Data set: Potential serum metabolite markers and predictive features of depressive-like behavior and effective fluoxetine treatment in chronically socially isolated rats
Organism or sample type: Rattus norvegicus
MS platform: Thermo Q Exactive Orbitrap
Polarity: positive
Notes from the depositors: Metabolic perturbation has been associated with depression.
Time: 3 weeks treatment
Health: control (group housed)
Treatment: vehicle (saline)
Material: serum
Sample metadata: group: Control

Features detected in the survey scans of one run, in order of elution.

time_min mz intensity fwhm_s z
20.41 84.0573 3.5e5 23 -
20.41 252.1257 2.1e4 16 -
20.41 212.9791 1.9e4 56 -
20.47 83.0401 4.2e4 33 -
20.47 100.0795 2.8e4 26 -
20.47 167.0069 2.6e4 30 -
20.47 264.9601 2.5e4 119 -
20.63 125.9858 2.2e5 33 -
20.63 185.0232 2.9e4 60 -
20.69 84.0807 9.0e5 36 -
20.69 64.0159 8.4e5 242 -
20.69 132.1017 7.4e5 36 -
20.69 90.0549 6.4e5 26 -
20.69 84.0573 4.1e5 26 -
20.69 60.0446 2.6e5 63 -
20.69 189.0730 7.3e4 90 -
20.69 391.2835 5.6e4 462 -
20.69 239.0967 2.7e4 46 -
20.69 126.0184 2.4e4 438 -
20.69 332.9474 2.3e4 113 -
20.69 189.0463 2.2e4 56 -
20.69 165.0100 2.1e4 358 -
20.69 124.0824 2.0e4 339 -
20.69 238.0269 1.9e4 40 -
20.74 274.1392 7.0e4 30 -
20.74 413.2652 4.9e4 70 -
20.74 123.0913 2.3e4 17 -
20.74 136.0480 2.1e4 76 -
20.85 83.0804 3.1e4 63 -
20.85 362.9255 2.5e4 86 -
20.91 132.1017 6.9e5 33 -
20.91 114.0661 4.5e5 50 -
20.91 83.0581 3.3e5 43 -
20.91 139.0177 3.2e5 43 -
20.91 250.1771 4.6e4 70 -
20.91 115.0945 2.3e4 535 -
20.96 95.0602 1.5e6 27 -
20.96 88.0756 1.3e6 27 -
20.96 102.0548 2.6e5 315 -
20.96 160.1806 1.2e5 335 -
20.96 393.2968 8.5e4 106 -
20.96 83.0526 6.5e4 17 -
20.96 83.0398 4.3e4 53 -
20.96 294.9383 2.4e4 129 -
20.96 257.3028 2.3e4 232 -
21.02 74.0600 4.2e5 30 -
21.02 218.1609 6.4e4 20 -
21.02 94.0619 2.0e4 123 -
21.24 84.0806 9.4e5 27 -
21.24 130.1589 9.1e5 70 -
21.24 144.9820 8.3e5 56 -
21.24 84.0573 3.5e5 17 -
21.24 125.0151 2.9e5 73 -
21.24 141.1133 2.7e5 66 -
21.24 152.0997 2.6e4 239 -
21.24 139.1228 2.2e4 276 -
21.24 149.0231 2.0e4 103 -
21.30 72.0807 6.4e5 13 -
21.30 83.0579 3.4e5 63 -
21.30 90.9765 2.3e5 422 -
21.30 371.3147 6.0e4 462 -
21.30 130.1225 2.6e4 375 -
21.35 213.1594 2.9e4 315 -
21.35 236.1639 2.3e4 53 -
21.35 172.0577 2.2e4 329 -
21.35 208.1329 2.1e4 372 -
21.41 104.1069 1.3e6 46 -
21.41 132.1018 6.4e5 20 -
21.41 61.0286 1.9e5 63 -
21.41 355.1539 8.0e4 33 -
21.41 89.0790 6.9e4 562 -
21.41 496.3388 3.1e4 169 -
21.41 122.0599 2.2e4 309 -
21.46 95.0603 1.5e6 60 -
21.46 83.0801 3.5e4 40 -
21.46 90.1042 2.7e4 13 -
21.46 72.0828 2.3e4 17 -
21.63 300.2011 1.9e4 63 -
21.74 60.0446 2.4e5 36 -
21.79 88.0756 1.2e6 23 -
21.79 89.0708 8.0e4 572 -
21.79 83.0803 2.8e4 76 -
21.79 83.0722 2.7e4 36 -
21.79 125.0426 2.0e4 159 -
21.79 210.1121 1.9e4 47 -
21.85 130.1589 7.1e5 40 -
21.85 132.1017 6.1e5 30 -
21.85 216.9224 4.0e4 222 -
21.85 196.1258 3.2e4 389 -
21.85 153.0326 2.0e4 219 -
21.90 133.0631 2.2e4 90 -
21.96 144.9820 1.0e6 50 -
21.96 195.0053 5.2e4 26 -
21.96 111.9842 2.3e4 76 -
22.07 116.0705 5.9e5 13 -
22.07 61.0286 1.9e5 26 -
22.07 83.0514 5.2e4 33 -
22.07 83.0682 3.7e4 43 -
22.07 134.0711 2.2e4 352 -
22.07 145.0970 1.9e4 332 -
22.12 83.0804 3.2e4 86 -
22.12 189.1708 3.2e4 26 -
22.18 174.1347 3.3e5 20 -
22.23 100.0787 2.9e4 43 -
22.29 83.0525 5.2e4 23 -
22.34 123.0551 7.7e5 233 -
22.34 132.1017 6.4e5 36 -
22.34 116.0705 5.6e5 30 -
22.34 83.0579 3.2e5 43 -
22.34 125.0151 2.9e5 142 -
22.34 194.1173 2.4e5 797 -
22.34 124.0392 2.2e5 578 -
22.34 172.1522 4.9e4 505 -
22.34 239.0967 2.7e4 149 -
22.34 134.0598 2.3e4 335 -
22.34 195.1377 2.2e4 182 -
22.34 188.1279 2.2e4 322 -
22.34 187.1262 2.1e4 216 -
22.40 88.0756 1.4e6 23 -
22.40 320.2173 2.1e5 20 1
22.40 134.0632 3.4e4 502 -
22.40 227.0836 3.0e4 212 -
22.40 249.1051 1.9e4 225 -
22.40 149.0231 1.9e4 103 -
22.40 144.1382 1.9e4 300 -
22.45 100.1119 9.4e4 599 -
22.45 196.0037 2.9e4 40 -
22.45 155.9929 2.1e4 26 -
22.45 101.0610 2.1e4 30 -
22.45 153.9931 2.0e4 33 -
22.56 123.0914 2.4e4 40 -
22.56 172.1329 2.0e4 362 -
22.62 144.9819 1.2e6 30 -
22.62 90.0549 5.2e5 50 -
22.62 114.0661 4.1e5 63 -
22.62 195.1225 3.3e5 777 -
22.62 114.0912 3.2e5 60 -
22.62 141.1132 2.9e5 36 -
22.62 151.0963 2.6e5 552 -
22.62 110.0198 1.3e5 13 -
22.62 212.1489 8.8e4 598 -
22.62 124.0756 6.2e4 545 -
22.62 228.2319 5.1e4 475 -
22.62 189.0730 4.7e4 206 -
22.62 116.0800 2.8e4 342 -
22.62 180.0654 2.5e4 219 -
22.62 277.2002 2.5e4 169 -
22.62 189.0463 2.2e4 196 -
22.62 183.9850 2.2e4 43 -
22.62 101.0610 2.1e4 43 -
22.62 87.0914 1.9e4 23 -
22.67 88.0756 1.5e6 23 -
22.67 104.1069 1.3e6 93 -
22.67 84.0806 9.1e5 13 -
22.67 130.1589 8.1e5 40 1
22.67 90.0912 7.5e5 870 -
22.67 74.0600 4.3e5 53 -
22.67 61.0286 2.1e5 60 -
22.67 251.1595 6.3e4 33 -
22.67 77.0700 4.5e4 505 -
22.67 111.0916 4.0e4 303 -
22.67 152.1068 2.5e4 445 -
22.67 304.1747 2.4e4 199 -
22.73 124.0585 5.2e4 525 -
22.73 156.0419 2.4e4 186 -
22.78 60.0446 2.5e5 60 -
22.78 98.0963 2.2e4 579 -
22.84 144.9820 1.0e6 37 -
22.84 141.1133 2.5e5 23 -
22.84 226.0117 6.2e4 17 -
22.84 195.9933 5.3e4 13 -
22.84 209.9458 4.5e4 76 -
22.84 166.1224 2.0e4 289 -
22.90 75.0553 3.1e4 512 -
23.01 132.1018 5.5e5 20 -
23.01 105.1021 2.0e4 26 -
23.12 105.0424 5.1e5 17 -
23.12 75.0916 2.1e5 23 -
23.17 95.0603 1.4e6 17 -
23.17 114.0663 3.1e5 17 -
23.23 130.1589 7.0e5 27 -
23.23 132.1018 5.4e5 30 -
23.23 138.0912 6.4e4 797 -
23.28 61.0286 1.8e5 23 -
23.28 83.0516 5.5e4 27 -
23.28 133.0632 2.1e4 76 -
23.51 83.0684 4.9e4 37 -
23.56 83.0527 5.5e4 110 -
23.62 95.0603 1.5e6 33 -
23.62 90.0549 4.6e5 86 -
23.62 141.1133 2.4e5 37 -
23.62 120.0654 8.9e4 113 -
23.62 230.2111 3.6e4 312 -
23.62 81.0472 3.1e4 66 -
23.62 100.0789 2.8e4 133 -
23.62 394.2999 2.3e4 302 -
23.62 148.9351 1.9e4 283 -
23.67 144.9820 7.7e5 23 -
23.67 132.1017 5.5e5 30 -
23.67 72.0808 1.8e5 33 -
